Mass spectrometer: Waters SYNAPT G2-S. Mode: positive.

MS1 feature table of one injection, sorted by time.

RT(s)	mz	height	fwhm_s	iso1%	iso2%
701	588.199	6.9e2	11	-	-
701	621.283	6.3e2	7	-	-
701	356.110	6.0e2	6	-	-
701	295.125	5.6e2	11	-	-
701	573.227	5.1e2	8	-	-
701	279.130	5.3e2	6	-	-
701	324.141	5.3e2	2	-	-
701	588.206	5.1e2	3	-	-
701	328.317	4.8e2	4	-	-
701	309.004	4.7e2	13	-	-
701	462.184	7.5e2	10	-	-
701	701.306	7.1e2	15	-	-
701	648.281	6.8e2	10	-	-
701	575.287	5.9e2	3	-	-
701	418.152	5.9e2	2	-	-
701	557.230	5.6e2	4	-	-
701	159.045	5.2e2	11	-	-
702	550.241	8.7e2	4	-	-
702	674.307	8.6e2	11	-	-
702	907.253	7.5e2	8	-	-
702	604.272	6.1e2	17	-	-
702	595.256	4.5e2	4	-	-
702	338.158	4.5e2	13	-	-
702	515.210	6.2e2	5	-	-
702	489.202	5.3e2	4	-	-
703	435.174	9.0e2	9	-	-
703	486.183	7.3e2	17	-	-
703	136.061	5.2e2	6	-	-
703	556.227	4.7e2	3	-	-
703	400.136	7.4e2	4	-	-
703	714.297	4.9e2	8	-	-
703	503.205	4.9e2	6	-	-
703	184.991	4.5e2	11	-	-
703	491.213	4.4e2	2	-	-
703	341.177	4.4e2	9	-	-
703	230.245	5.9e2	2	-	-
703	516.238	4.8e2	3	-	-
703	539.771	4.6e2	7	-	-
703	431.157	4.6e2	13	-	-
703	485.200	6.1e2	10	37	-
703	537.258	5.9e2	4	-	-
703	702.310	5.3e2	3	-	-
704	199.106	7.9e2	2	-	-
704	524.216	5.2e2	11	-	-
704	586.245	5.1e2	3	-	-
705	378.160	5.8e2	12	-	-
705	412.214	5.4e2	15	-	-
705	453.183	5.4e2	16	-	-
705	277.116	4.5e2	6	-	-
705	588.202	8.2e2	6	-	-
705	433.157	7.4e2	4	-	-
705	556.238	7.2e2	2	-	-
705	152.069	6.5e2	5	-	-
705	643.261	6.4e2	17	-	-
705	268.296	6.1e2	5	-	-
705	170.975	6.0e2	8	-	-
705	746.348	5.8e2	5	-	-
705	236.089	5.0e2	11	-	-
705	838.424	4.8e2	10	-	-
705	252.120	4.4e2	13	-	-
705	557.222	7.3e2	5	-	-
705	452.198	5.7e2	5	-	-
705	554.286	5.2e2	4	-	-
705	418.148	4.8e2	4	-	-
705	397.136	4.8e2	21	-	-
705	303.086	4.3e2	7	-	-
705	338.137	5.2e2	6	-	-
705	485.209	4.6e2	4	-	-
705	394.178	4.5e2	3	-	-
705	297.140	4.4e2	11	-	-
706	349.323	5.3e2	4	-	-
708	610.175	8.6e2	8	-	-
708	98.974	4.6e2	7	-	-
708	228.086	5.4e2	4	-	-
709	687.194	4.8e2	7	-	-
709	907.245	7.0e2	9	-	-
709	364.139	5.8e2	6	-	-
709	617.043	6.3e2	4	-	-
709	467.227	5.2e2	5	-	-
710	326.373	5.7e2	11	-	-
710	391.143	5.2e2	5	-	-
710	449.193	4.8e2	3	-	-
710	611.180	4.5e2	2	-	-
710	768.113	4.4e2	3	-	-
710	361.136	5.7e2	1	-	-
710	324.151	5.6e2	6	-	-
710	147.009	4.5e2	6	-	-
710	241.270	5.8e2	5	-	-
710	285.331	5.0e2	4	-	-
710	983.259	5.0e2	6	-	-
710	241.267	4.4e2	2	-	-
711	835.220	5.5e2	2	-	-
711	686.199	4.8e2	1	-	-
711	491.209	4.7e2	8	-	-
711	439.214	6.5e2	3	-	-
711	422.189	7.6e2	7	-	-
711	396.190	5.0e2	4	-	-
711	489.182	4.4e2	2	-	-
711	675.191	4.6e2	5	-	-
711	374.140	4.6e2	12	-	-
